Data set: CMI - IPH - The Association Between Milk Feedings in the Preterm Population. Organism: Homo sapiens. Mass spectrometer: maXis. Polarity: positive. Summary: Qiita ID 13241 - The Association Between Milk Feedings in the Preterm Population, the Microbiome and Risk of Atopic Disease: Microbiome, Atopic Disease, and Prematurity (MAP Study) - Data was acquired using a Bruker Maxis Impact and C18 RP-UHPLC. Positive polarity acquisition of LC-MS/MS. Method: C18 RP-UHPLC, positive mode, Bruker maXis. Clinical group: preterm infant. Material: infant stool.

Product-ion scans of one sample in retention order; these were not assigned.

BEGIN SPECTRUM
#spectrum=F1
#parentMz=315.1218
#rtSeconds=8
149.0592   100; 105.0334   44; 150.0636   10
END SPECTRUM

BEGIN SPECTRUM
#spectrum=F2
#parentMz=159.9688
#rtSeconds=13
102.0914   100; 103.0391   75; 85.0290   47; 60.0802   4
END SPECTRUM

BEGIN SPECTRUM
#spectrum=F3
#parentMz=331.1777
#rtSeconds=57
149.0594   100; 105.0338   28; 150.0632   14; 131.0003   5
END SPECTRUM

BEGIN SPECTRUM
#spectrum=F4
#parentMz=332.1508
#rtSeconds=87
149.0592   100; 105.0339   23; 150.0633   12
END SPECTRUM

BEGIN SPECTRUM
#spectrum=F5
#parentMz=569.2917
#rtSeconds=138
323.1958   100; 324.1994   32; 164.1061   21; 196.1330   16; 371.2197   12
210.1139   10; 245.1853   9; 353.2044   9; 325.2048   8; 277.1896   7
END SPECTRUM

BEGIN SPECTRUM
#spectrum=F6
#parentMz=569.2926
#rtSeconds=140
323.1964   100; 324.2001   20; 196.1330   16; 353.2067   14; 164.1070   14
371.2190   9; 389.2272   8; 245.1847   7; 210.1128   7; 277.1896   6
END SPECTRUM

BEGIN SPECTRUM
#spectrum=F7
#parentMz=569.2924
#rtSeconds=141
323.1963   100; 324.2001   22; 196.1334   22; 371.2187   16; 353.2070   16
164.1064   15; 245.1859   10; 389.2276   10; 210.1116   9; 277.1896   9
END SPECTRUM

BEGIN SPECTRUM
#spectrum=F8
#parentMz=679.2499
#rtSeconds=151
365.1355   100; 337.1046   49; 366.1397   26; 338.1078   9
END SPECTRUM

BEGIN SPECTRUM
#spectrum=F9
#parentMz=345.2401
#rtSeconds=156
186.1488   100; 105.0335   26; 163.0759   18; 187.1523   12
END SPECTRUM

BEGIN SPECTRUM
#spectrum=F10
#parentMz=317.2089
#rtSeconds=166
149.0600   100; 105.0342   65; 158.1188   24; 112.1135   13; 150.0629   6
END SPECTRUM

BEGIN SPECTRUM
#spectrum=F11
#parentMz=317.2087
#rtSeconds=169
149.0605   100; 105.0339   68; 158.1179   54; 112.1126   26; 150.0641   9
106.0373   7; 159.1208   6
END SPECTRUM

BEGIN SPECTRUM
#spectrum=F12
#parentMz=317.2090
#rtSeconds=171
149.0600   100; 105.0337   52; 158.1181   13; 112.1131   8; 150.0637   8
END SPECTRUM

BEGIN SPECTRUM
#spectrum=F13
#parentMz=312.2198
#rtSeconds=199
149.0612   100; 105.0349   45; 85.0294   15; 151.0426   13; 181.0525   9
150.0638   7; 131.0021   5; 109.1011   4; 253.1439   4
END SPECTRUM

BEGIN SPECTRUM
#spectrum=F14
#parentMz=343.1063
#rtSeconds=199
181.0511   100; 105.0349   51; 163.0768   48; 140.0477   16; 182.0544   11
155.0706   6; 97.0281   5; 153.0556   5; 123.0455   4; 106.0373   4
END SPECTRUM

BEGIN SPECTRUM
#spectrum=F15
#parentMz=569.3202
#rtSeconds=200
569.3209   100; 213.1252   40; 245.0976   8; 217.1022   5; 214.1273   4
323.2008   4; 116.0723   3; 146.0646   3
END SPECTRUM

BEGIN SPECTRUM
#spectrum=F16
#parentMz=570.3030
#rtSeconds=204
213.1254   100; 245.0979   18; 214.1279   13; 217.1034   11; 267.1584   7
116.0718   6; 146.0643   5; 70.0661   5
END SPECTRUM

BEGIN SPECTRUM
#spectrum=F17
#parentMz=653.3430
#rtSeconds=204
337.1090   100; 653.3424   63; 338.1136   17; 213.1246   12; 299.1064   7
412.1958   5
END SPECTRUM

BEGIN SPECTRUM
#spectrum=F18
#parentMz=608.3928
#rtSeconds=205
267.1588   100; 133.0869   69; 89.0615   33; 177.1138   23; 365.1387   16
337.1073   14; 213.1246   11; 562.2793   9; 221.1397   8; 591.3666   8
END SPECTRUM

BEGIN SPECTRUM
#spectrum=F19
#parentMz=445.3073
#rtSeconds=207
199.1828   100; 86.0978   56; 227.1780   37; 219.1368   23; 200.1862   11
185.1653   10; 72.0829   9; 228.1809   7; 201.1243   6; 220.1386   4
END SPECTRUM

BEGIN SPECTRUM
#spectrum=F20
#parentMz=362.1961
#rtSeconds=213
105.0350   100; 163.0767   87; 362.1952   85; 185.0715   47; 359.6896   42
251.0824   23; 207.0586   23; 277.0999   18; 133.0885   18; 163.0301   18
END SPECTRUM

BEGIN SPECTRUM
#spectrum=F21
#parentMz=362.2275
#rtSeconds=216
89.0612   100; 133.0880   62; 163.0769   58; 105.0351   56; 73.0307   26
231.0809   25; 362.2322   20; 177.1151   17; 80.0560   17; 102.0693   17
END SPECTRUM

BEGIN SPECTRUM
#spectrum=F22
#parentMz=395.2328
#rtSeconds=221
89.0611   100; 133.0882   82; 177.1143   48; 102.0693   12; 393.2140   11
393.1591   11; 375.1986   10; 87.0459   9; 160.1123   9; 285.0694   9
END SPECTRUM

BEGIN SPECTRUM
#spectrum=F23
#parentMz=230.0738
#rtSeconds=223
105.0356   100; 149.0614   40; 215.0268   32; 197.0146   29; 160.9935   27
179.0043   26; 165.9953   6; 95.0506   5; 147.9856   5
END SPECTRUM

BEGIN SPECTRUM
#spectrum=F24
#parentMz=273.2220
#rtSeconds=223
84.0827   100; 105.0361   35; 130.0887   33; 149.0612   27; 85.0863   8
86.0990   5; 147.1150   5; 109.1030   5; 97.0663   4; 127.1124   4
END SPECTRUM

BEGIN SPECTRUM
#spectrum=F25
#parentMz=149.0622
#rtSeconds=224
105.0354   100; 77.0407   15; 149.0612   12; 95.0512   7; 106.0390   6
END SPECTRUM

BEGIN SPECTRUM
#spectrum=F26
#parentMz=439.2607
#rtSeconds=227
89.0616   100; 133.0881   95; 177.1148   39; 144.0794   16; 233.0838   12
102.0699   11; 87.0464   10; 73.0299   10; 124.0839   9; 221.1441   7
END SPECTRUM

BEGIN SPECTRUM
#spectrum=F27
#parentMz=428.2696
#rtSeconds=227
89.0615   100; 133.0882   77; 73.0305   32; 124.0829   27; 102.0701   27
177.1156   21; 87.0454   19; 80.0567   11; 90.0638   9; 111.0757   9
END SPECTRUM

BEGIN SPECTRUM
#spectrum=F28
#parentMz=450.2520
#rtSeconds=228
450.2509   100; 447.2431   26; 447.7433   17; 133.0880   13; 448.2467   6
177.1154   6; 89.0615   6; 277.1012   5; 251.0847   4; 218.1036   3
END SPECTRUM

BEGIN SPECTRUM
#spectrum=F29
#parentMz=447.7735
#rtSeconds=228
89.0616   100; 133.0885   88; 177.1154   53; 233.0776   39; 277.0999   37
240.1160   34; 251.0840   27; 321.1258   25; 144.0783   24; 221.1414   20
END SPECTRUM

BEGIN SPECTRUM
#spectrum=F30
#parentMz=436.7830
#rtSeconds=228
89.0616   100; 133.0884   85; 177.1163   32; 102.0697   15; 73.0299   12
221.1406   9; 435.2367   8; 124.0830   8; 87.0466   7; 80.0563   7
END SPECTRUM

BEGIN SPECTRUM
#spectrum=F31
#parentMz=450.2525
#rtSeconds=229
133.0879   100; 89.0617   76; 450.2530   64; 124.0830   32; 73.0302   25
177.1147   25; 102.0691   23; 447.2433   21; 447.7423   17; 80.0572   16
END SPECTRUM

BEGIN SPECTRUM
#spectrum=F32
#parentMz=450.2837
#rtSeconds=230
89.0619   100; 133.0884   83; 177.1158   27; 102.0697   26; 73.0305   26
124.0830   21; 80.0562   17; 87.0461   13; 447.2403   9; 134.0917   6
END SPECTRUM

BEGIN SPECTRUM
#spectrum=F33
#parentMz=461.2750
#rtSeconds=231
133.0883   100; 89.0618   98; 177.1147   52; 144.0793   13; 124.0831   13
80.0564   10; 221.1415   10; 134.0903   10; 87.0458   7; 166.0916   7
END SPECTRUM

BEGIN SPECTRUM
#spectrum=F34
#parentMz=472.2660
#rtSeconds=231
472.2657   100; 469.2565   23; 469.7589   13; 133.0883   11; 89.0611   8
470.2607   6; 177.1150   6; 447.2431   4; 144.0788   3; 277.1025   3
END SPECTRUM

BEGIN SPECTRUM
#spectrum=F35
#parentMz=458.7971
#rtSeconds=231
133.0876   100; 89.0619   81; 177.1145   46; 184.1366   14; 124.0812   10
87.0462   9; 102.0683   9; 221.1424   7; 134.0919   6; 331.1802   5
END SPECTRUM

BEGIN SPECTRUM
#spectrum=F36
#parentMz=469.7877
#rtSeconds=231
89.0615   100; 133.0881   84; 177.1145   75; 251.0852   28; 124.0832   22
467.2715   19; 214.1462   19; 277.1002   16; 233.0740   16; 321.1274   14
END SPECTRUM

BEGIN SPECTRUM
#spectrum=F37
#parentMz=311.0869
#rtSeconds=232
156.0795   100; 108.0466   42; 156.0141   38; 92.0516   16; 311.0865   15
245.1079   11; 154.0641   11; 173.0614   10; 218.0270   9; 155.0714   7
END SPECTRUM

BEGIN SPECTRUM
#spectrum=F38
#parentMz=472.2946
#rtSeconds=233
133.0883   100; 89.0618   82; 177.1153   33; 102.0693   28; 73.0305   24
80.0568   19; 124.0829   18; 87.0457   14; 134.0924   9; 469.2605   8
END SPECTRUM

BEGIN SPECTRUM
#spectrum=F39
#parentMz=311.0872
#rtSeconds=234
156.0797   100; 108.0467   43; 156.0141   36; 92.0516   18; 311.0870   14
245.1082   11; 154.0639   10; 173.0614   10; 218.0264   8; 155.0718   7
END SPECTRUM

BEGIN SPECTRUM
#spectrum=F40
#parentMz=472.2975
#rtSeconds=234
89.0619   100; 133.0883   88; 102.0698   32; 177.1151   31; 73.0309   23
124.0828   19; 80.0564   17; 87.0466   12; 146.0991   10; 134.0920   9
END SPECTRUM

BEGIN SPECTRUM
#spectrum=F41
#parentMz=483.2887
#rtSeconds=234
133.0887   100; 89.0617   94; 156.0794   58; 177.1158   46; 110.0732   31
102.0689   18; 438.3085   17; 326.2144   15; 144.0798   15; 90.0652   11
END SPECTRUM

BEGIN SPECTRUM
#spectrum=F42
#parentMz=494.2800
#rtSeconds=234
494.2798   100; 491.2690   16; 133.0883   14; 89.0615   12; 491.7732   8
177.1151   6; 277.1063   3; 492.2719   3; 251.0865   3; 144.0797   3
END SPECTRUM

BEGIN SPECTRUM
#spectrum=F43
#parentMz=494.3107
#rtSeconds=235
89.0619   100; 133.0883   92; 73.0303   30; 102.0697   28; 177.1153   26
124.0828   21; 80.0566   16; 87.0466   15; 491.2712   10; 146.0968   8
END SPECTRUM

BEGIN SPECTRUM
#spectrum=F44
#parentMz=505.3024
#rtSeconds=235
133.0883   100; 89.0618   84; 177.1153   47; 144.0794   15; 102.0695   14
221.1425   11; 87.0459   10; 124.0835   9; 73.0301   9; 134.0916   8
END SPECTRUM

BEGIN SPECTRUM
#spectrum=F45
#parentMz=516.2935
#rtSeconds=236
516.2931   100; 513.2843   12; 513.7866   9; 133.0885   8; 89.0620   7
177.1150   5; 514.2880   4; 144.0796   3; 166.0928   2; 221.1423   2
END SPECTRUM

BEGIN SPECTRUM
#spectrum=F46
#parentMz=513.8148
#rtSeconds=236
133.0887   100; 89.0618   66; 177.1154   50; 144.0798   30; 166.0932   13
221.1420   13; 277.1012   10; 240.1163   10; 218.1030   9; 491.2707   9
END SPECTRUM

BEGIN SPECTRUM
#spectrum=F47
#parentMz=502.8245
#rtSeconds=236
133.0884   100; 89.0619   88; 177.1155   50; 144.0786   14; 102.0694   13
221.1422   9; 124.0824   8; 87.0451   7; 166.0916   7; 146.0961   6
END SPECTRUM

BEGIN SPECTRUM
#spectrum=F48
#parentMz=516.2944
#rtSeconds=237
516.2939   100; 133.0885   53; 89.0619   28; 177.1154   19; 513.2863   15
124.0830   13; 102.0701   12; 513.7880   9; 80.0566   8; 73.0306   7
END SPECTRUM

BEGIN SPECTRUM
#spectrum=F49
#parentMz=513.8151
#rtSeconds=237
133.0885   100; 89.0620   74; 177.1156   34; 102.0701   34; 124.0826   27
80.0564   15; 73.0311   12; 87.0458   10; 155.1015   8; 146.0965   7
END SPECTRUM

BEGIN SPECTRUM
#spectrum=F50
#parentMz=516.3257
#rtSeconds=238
89.0620   100; 133.0887   86; 102.0700   30; 124.0831   26; 177.1154   24
73.0306   21; 80.0564   18; 87.0464   12; 513.2863   10; 146.0969   8
END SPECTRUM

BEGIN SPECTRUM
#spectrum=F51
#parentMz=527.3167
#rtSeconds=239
133.0886   100; 89.0619   71; 177.1155   52; 144.0793   16; 166.0930   12
102.0698   12; 221.1421   10; 124.0836   9; 87.0469   8; 80.0569   7
END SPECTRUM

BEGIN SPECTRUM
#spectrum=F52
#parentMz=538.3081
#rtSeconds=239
538.3073   100; 535.2993   10; 133.0889   8; 89.0621   7; 535.8012   6
177.1148   4; 536.3022   3; 144.0797   3; 166.0943   2; 221.1421   2
END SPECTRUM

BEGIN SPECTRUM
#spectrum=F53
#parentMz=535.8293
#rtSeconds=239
133.0887   100; 89.0619   81; 177.1154   57; 144.0803   21; 221.1424   16
166.0927   15; 124.0831   13; 251.0845   11; 337.1121   10; 102.0702   9
END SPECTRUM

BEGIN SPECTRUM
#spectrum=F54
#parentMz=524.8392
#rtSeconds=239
133.0883   100; 89.0616   81; 177.1155   51; 144.0791   17; 337.1105   15
87.0458   13; 124.0811   10; 134.0918   10; 131.0735   9; 523.2928   9
END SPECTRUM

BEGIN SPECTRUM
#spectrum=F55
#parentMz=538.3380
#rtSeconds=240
133.0887   100; 89.0621   72; 177.1162   31; 124.0832   28; 102.0697   27
80.0563   14; 73.0305   13; 87.0465   12; 535.2980   11; 535.8020   9
END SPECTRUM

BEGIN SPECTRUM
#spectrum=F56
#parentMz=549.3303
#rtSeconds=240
133.0888   100; 89.0619   69; 177.1157   51; 144.0798   16; 102.0697   12
221.1434   12; 124.0833   11; 310.1651   10; 87.0460   9; 166.0927   8
END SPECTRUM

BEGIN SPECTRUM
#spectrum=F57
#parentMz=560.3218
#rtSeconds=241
560.3212   100; 557.3126   10; 133.0886   8; 557.8145   7; 89.0618   7
177.1160   5; 144.0794   4; 558.3168   4; 166.0939   2; 221.1426   2
END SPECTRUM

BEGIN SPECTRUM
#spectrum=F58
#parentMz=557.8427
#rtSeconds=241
133.0889   100; 89.0615   72; 177.1154   68; 144.0799   38; 166.0934   25
221.1423   19; 178.1199   7; 535.2964   6; 87.0459   6; 175.1008   6
END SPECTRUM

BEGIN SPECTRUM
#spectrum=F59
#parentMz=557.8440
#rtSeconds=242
133.0890   100; 89.0620   71; 177.1147   35; 102.0699   25; 124.0834   21
80.0565   16; 73.0304   11; 155.1029   11; 146.0971   10; 87.0461   10
END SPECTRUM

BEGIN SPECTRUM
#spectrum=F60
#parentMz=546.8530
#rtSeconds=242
213.1279   100; 133.0885   70; 225.0734   63; 89.0617   57; 337.1131   39
177.1156   39; 197.0805   21; 102.0700   15; 310.1682   14; 326.2130   13
END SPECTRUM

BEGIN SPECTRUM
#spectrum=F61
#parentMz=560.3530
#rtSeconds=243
133.0890   100; 89.0622   79; 177.1156   31; 102.0703   22; 124.0834   21
80.0575   19; 87.0466   17; 73.0306   15; 557.3139   10; 155.1036   8
END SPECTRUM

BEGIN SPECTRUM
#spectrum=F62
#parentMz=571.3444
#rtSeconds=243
133.0887   100; 89.0620   65; 177.1165   35; 144.0797   14; 102.0704   14
221.1428   13; 87.0466   8; 166.0938   7; 131.0728   7; 155.1017   7
END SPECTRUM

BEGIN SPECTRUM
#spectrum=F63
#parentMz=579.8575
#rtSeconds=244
133.0891   100; 89.0622   50; 177.1158   49; 144.0804   19; 124.0826   18
337.1127   15; 221.1429   15; 102.0703   12; 166.0919   12; 80.0571   8
END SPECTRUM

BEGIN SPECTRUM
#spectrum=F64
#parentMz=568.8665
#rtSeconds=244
133.0886   100; 89.0620   65; 177.1162   44; 144.0793   16; 124.0823   14
567.3216   14; 102.0697   13; 337.1119   11; 80.0557   10; 221.1426   9
END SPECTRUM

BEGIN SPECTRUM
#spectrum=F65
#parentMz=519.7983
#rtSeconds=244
145.0532   100; 133.0884   60; 89.0627   47; 144.0797   25; 177.1162   25
99.0462   22; 437.2451   21; 481.2731   19; 277.1009   17; 472.2732   17
END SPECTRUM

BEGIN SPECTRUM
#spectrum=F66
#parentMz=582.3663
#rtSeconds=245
133.0889   100; 89.0619   85; 177.1166   36; 102.0704   24; 124.0833   24
80.0565   15; 73.0316   13; 87.0463   11; 579.3256   10; 146.0965   9
END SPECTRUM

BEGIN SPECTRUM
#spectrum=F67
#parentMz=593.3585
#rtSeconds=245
133.0891   100; 89.0620   85; 177.1161   54; 144.0804   18; 221.1441   14
102.0704   13; 134.0924   10; 124.0837   9; 87.0465   9; 166.0945   8
END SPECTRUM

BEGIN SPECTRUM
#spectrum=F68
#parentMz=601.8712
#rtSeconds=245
133.0889   100; 177.1160   55; 89.0621   53; 144.0799   33; 166.0943   21
221.1423   17; 188.1074   11; 283.1823   6; 155.1007   6; 134.0927   5
END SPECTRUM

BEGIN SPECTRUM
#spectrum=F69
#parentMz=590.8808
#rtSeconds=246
133.0887   100; 89.0621   69; 177.1156   50; 144.0803   25; 102.0701   14
87.0459   14; 221.1427   14; 166.0932   13; 188.1055   12; 124.0830   11
END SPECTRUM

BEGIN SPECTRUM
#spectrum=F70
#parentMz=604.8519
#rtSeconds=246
604.8505   100; 133.0891   30; 89.0617   21; 177.1160   14; 601.8425   9
144.0801   8; 601.3398   6; 221.1420   6; 166.0937   5; 365.1420   4
END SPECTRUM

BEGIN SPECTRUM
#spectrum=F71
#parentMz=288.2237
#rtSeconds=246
85.0306   100; 288.2225   12; 144.1048   10; 229.1485   9
END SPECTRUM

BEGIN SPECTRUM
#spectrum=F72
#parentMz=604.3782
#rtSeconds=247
133.0891   100; 89.0619   58; 177.1153   35; 124.0835   27; 102.0698   19
155.1019   10; 73.0313   9; 87.0459   8; 601.8390   8; 144.0803   7
END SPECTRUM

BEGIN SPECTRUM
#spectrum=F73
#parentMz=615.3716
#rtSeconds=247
133.0890   100; 89.0626   63; 177.1157   51; 102.0701   19; 144.0797   18
124.0837   15; 221.1436   13; 166.0940   10; 87.0469   9; 155.1024   7
END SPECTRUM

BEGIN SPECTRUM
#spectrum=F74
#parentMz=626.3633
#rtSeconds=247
626.3641   100; 623.0463   69; 624.0477   19; 133.0886   11; 623.3540   9
89.0622   8; 144.0801   8; 541.0216   8; 177.1154   7; 623.8555   7
END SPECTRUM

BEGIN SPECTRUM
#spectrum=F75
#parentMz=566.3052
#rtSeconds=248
566.3042   100; 145.0528   22; 133.0889   15; 89.0622   10; 337.1124   9
177.1160   6; 516.2977   5; 144.0803   5; 338.1151   4; 166.0935   3
END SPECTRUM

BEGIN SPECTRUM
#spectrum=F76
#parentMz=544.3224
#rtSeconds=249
145.0532   100; 133.0889   90; 89.0621   59; 124.0830   38; 337.1130   28
177.1171   27; 337.2620   21; 412.2951   19; 80.0565   17; 99.0466   15
END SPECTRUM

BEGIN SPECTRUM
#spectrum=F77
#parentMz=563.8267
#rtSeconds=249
145.0529   100; 133.0891   57; 337.1126   56; 89.0622   40; 561.9803   35
177.1164   29; 144.0803   23; 481.2718   20; 562.3141   20; 166.0941   16
END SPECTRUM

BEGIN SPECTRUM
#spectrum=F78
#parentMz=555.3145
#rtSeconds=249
296.2038   100; 324.1985   40; 145.0530   25; 133.0891   24; 89.0622   21
130.0895   18; 167.1223   18; 297.2061   17; 200.1695   13; 177.1165   12
END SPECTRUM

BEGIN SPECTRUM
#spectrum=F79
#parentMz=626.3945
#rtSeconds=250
623.0469   100; 624.0496   25; 541.0227   10; 133.0889   9; 89.0617   7
337.1140   5
END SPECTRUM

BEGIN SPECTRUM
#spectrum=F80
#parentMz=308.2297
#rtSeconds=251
308.2290   100; 290.2184   80; 179.1348   15; 262.2221   14; 291.2214   13
136.0796   9; 122.0627   6; 192.1435   5; 123.0695   3
END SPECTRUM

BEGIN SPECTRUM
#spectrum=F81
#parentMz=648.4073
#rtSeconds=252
337.1129   100; 133.0892   19; 338.1159   17; 89.0622   10; 177.1185   9
303.1198   9; 365.1462   7; 572.2741   6; 149.0635   5; 335.1942   4
END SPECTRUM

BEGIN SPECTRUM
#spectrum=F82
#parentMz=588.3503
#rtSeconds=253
145.0527   100; 133.0890   91; 89.0620   62; 124.0834   35; 177.1162   28
102.0699   19; 87.0473   16; 99.0466   16; 437.2454   14; 569.3231   14
END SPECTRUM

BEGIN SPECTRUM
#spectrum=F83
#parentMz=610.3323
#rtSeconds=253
610.3322   100; 145.0529   28; 133.0886   20; 89.0631   9; 177.1160   8
144.0806   7; 166.0950   4; 99.0474   4; 337.1151   4; 481.2767   3
END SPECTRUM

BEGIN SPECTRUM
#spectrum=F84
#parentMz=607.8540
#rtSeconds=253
145.0526   100; 133.0891   89; 606.0066   51; 89.0627   48; 177.1162   40
606.3414   39; 99.0466   22; 337.1141   21; 124.0843   18; 481.2719   17
END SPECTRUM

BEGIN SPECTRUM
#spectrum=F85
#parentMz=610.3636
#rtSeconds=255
133.0892   100; 145.0528   93; 89.0622   75; 177.1166   32; 124.0834   27
102.0708   19; 155.1022   15; 337.1117   14; 365.1476   14; 80.0568   12
END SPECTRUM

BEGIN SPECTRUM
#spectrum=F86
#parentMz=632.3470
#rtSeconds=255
632.3458   100; 145.0529   19; 133.0892   15; 89.0621   12; 177.1169   6
144.0805   4; 582.3439   4; 166.0936   3; 525.2982   3; 99.0466   2
END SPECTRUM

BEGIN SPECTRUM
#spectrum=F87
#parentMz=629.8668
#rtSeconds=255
145.0524   100; 133.0892   89; 89.0621   43; 177.1159   38; 124.0835   17
102.0699   14; 146.0968   14; 525.3022   14; 99.0468   11; 582.3369   11
END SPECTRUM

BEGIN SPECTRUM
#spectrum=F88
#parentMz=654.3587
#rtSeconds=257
654.3599   100; 337.1136   36; 145.0527   17; 133.0887   13; 338.1158   10
144.0803   7; 177.1163   6; 89.0630   4; 604.3516   4; 213.1301   4
END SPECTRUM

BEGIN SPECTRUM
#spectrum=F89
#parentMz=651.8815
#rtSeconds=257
337.1125   100; 145.0526   51; 133.0893   37; 338.1162   25; 89.0622   25
650.3730   17; 177.1159   16; 650.0334   16; 604.3519   11; 144.0798   8
END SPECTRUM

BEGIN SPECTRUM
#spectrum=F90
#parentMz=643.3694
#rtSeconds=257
145.0527   100; 133.0890   68; 177.1153   45; 89.0623   35; 481.2743   23
525.2950   20; 569.3299   19; 337.1116   19; 221.1427   17; 554.2621   16
END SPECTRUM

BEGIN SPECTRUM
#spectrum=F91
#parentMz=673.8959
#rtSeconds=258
145.0529   100; 133.0886   63; 89.0622   51; 177.1164   42; 144.0807   37
365.1471   36; 626.3652   18; 337.1108   14; 166.0933   14; 99.0453   12
END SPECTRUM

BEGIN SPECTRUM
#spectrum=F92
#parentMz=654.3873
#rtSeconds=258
337.1126   100; 145.0523   42; 133.0893   29; 338.1165   23; 89.0625   22
102.0698   8; 213.1287   7; 177.1157   6; 124.0855   6; 99.0467   5
END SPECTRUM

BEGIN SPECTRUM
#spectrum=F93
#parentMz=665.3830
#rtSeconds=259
145.0528   100; 133.0893   62; 89.0628   38; 144.0807   31; 177.1153   30
213.1288   22; 662.7024   20; 166.0931   20; 337.1151   20; 663.0386   20
END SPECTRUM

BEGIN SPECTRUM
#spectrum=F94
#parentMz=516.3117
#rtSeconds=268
462.2777   100; 337.2608   78; 126.0246   49; 319.2494   35; 463.2802   33
227.1484   32; 338.2630   25; 209.1373   21; 208.0688   20; 213.1687   20
END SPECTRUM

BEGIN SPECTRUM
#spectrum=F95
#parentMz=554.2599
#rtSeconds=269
554.2610   100; 536.2518   14; 337.1141   14; 551.3396   7; 145.0532   5
500.2293   5; 537.2579   5; 239.1313   5; 365.1559   4; 454.2980   4
END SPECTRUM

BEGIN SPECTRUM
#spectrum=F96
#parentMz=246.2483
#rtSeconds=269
246.2482   100; 228.2358   20; 88.0779   16; 106.0888   7; 70.0685   5
120.0856   5; 107.0919   3; 202.2218   3; 154.0784   3; 203.2240   3
END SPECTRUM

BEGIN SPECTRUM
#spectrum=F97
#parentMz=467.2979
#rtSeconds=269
292.2456   100; 320.2401   84; 449.2862   49; 421.2929   40; 264.1760   38
336.1987   22; 221.1707   21; 236.1819   20; 293.2479   19; 186.1172   17
END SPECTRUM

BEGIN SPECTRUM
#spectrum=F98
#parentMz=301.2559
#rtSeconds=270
84.0830   100; 130.0892   50; 147.1171   18; 105.0360   8; 85.0870   7
238.2214   7; 131.0928   5; 301.2550   4; 85.0301   4
END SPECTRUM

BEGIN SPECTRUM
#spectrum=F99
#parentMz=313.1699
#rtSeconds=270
149.0627   100; 105.0360   55; 85.0313   12; 150.0650   8; 313.1707   7
215.0288   5
END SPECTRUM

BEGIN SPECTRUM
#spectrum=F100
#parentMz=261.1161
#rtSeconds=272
261.1159   100; 131.0053   15; 105.0355   11; 149.0171   9; 197.0158   9
215.0254   7; 112.9935   5
END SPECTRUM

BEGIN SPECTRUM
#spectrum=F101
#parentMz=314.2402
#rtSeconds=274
85.0308   100; 149.0631   49; 105.0360   38; 314.2402   15; 144.1049   12
150.0666   7; 135.1202   7; 255.1656   6; 86.0347   6; 106.0396   4
END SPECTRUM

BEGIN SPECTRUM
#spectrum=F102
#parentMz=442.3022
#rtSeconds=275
184.1376   100; 185.1404   16; 261.1158   13; 86.0993   7; 297.2227   5
442.2984   4; 197.0809   4
END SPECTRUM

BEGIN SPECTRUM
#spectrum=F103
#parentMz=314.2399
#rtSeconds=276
149.0627   100; 105.0355   65; 85.0310   42; 150.0670   10; 314.2397   9
106.0379   8; 135.1209   6; 95.0500   6; 215.0294   6; 93.0725   5
END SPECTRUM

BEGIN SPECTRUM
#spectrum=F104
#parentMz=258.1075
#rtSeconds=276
105.0360   100; 215.0273   51; 197.0166   47; 179.0058   38; 160.9943   36
163.0782   29; 85.0315   8; 162.1172   7; 149.0143   6; 105.0723   6
END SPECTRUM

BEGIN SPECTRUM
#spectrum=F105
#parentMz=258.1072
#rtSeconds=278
105.0360   100; 197.0169   45; 163.0790   36; 215.0283   34; 179.0066   32
160.9949   20; 233.0368   5; 106.0391   4; 131.0052   4; 85.0299   4
END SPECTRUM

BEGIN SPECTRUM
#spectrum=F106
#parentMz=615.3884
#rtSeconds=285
385.3188   100; 386.3225   33; 367.3044   20; 403.3308   14; 141.0219   11
349.2958   10; 368.3084   8; 255.2170   8; 227.1861   8; 323.2798   8
END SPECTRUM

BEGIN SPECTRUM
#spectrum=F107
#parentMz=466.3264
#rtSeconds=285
412.2937   100; 337.2602   74; 319.2492   40; 413.2960   36; 227.1476   29
209.1372   28; 338.2637   26; 213.1679   21; 158.0841   19; 199.1527   16
END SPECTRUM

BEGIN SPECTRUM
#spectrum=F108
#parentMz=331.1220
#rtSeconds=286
149.0628   100; 105.0361   42; 331.1240   30; 150.0662   14; 107.0902   7
106.0388   6; 273.1147   6; 159.1179   5; 201.1322   5
END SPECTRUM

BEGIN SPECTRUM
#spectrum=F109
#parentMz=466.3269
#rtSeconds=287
412.2936   100; 337.2597   89; 319.2492   47; 227.1478   37; 209.1370   33
413.2965   33; 213.1682   32; 338.2632   29; 199.1525   25; 158.0844   24
END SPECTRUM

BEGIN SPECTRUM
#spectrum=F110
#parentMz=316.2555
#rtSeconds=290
149.0626   100; 85.0308   100; 105.0362   51; 316.2548   27; 257.1808   18
150.0666   16; 144.1038   13; 155.1474   11; 86.0352   6; 106.0388   5
END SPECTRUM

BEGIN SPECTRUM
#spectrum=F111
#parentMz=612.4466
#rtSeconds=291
223.1851   100; 251.1806   67; 195.1894   67; 127.1252   44; 199.1835   17
110.0985   15; 337.1103   13; 450.3425   12; 196.1922   10; 224.1873   10
END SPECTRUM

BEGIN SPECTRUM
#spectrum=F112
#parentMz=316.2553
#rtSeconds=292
85.0307   100; 149.0628   17; 316.2548   17; 144.1050   12; 105.0358   9
257.1813   8; 86.0342   5; 155.1460   5
END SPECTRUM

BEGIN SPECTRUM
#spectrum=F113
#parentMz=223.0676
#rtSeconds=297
209.0166   100; 207.0372   62; 191.0050   59; 196.9812   16; 169.0360   15
215.0296   15; 105.0358   14; 211.0147   14; 208.0333   13; 157.0197   13
END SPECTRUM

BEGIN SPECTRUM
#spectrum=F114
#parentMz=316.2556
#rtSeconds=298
149.0626   100; 105.0354   62; 150.0654   22; 85.0303   12; 296.2647   8
148.0789   5; 278.2538   5; 121.1033   4; 106.0396   4; 131.0034   4
END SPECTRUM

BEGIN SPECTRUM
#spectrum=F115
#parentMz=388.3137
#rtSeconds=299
85.0304   100; 388.3138   96; 311.2279   34; 144.1055   19; 191.1825   16
135.1193   11; 209.1931   10; 121.1034   8; 97.0667   7; 95.0885   5
END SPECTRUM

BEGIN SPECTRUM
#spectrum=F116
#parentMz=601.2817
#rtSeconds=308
299.1450   100; 300.1475   20; 353.1081   19; 285.1311   11; 365.1469   6
271.1487   5; 243.1199   5; 387.3344   4; 354.1091   4; 286.1301   4
END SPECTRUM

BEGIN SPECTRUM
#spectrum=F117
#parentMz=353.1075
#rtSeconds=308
353.1065   100; 121.0308   14; 105.0363   12; 351.2191   9; 215.0233   7
121.0643   7; 157.0208   6; 351.3058   6; 334.2795   6; 189.0496   5
END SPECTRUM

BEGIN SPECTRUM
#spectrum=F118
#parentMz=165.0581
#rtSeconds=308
121.0314   100; 105.0348   18; 84.9626   14; 77.0406   8; 165.0593   7
123.0414   6; 120.0807   5; 124.0886   5
END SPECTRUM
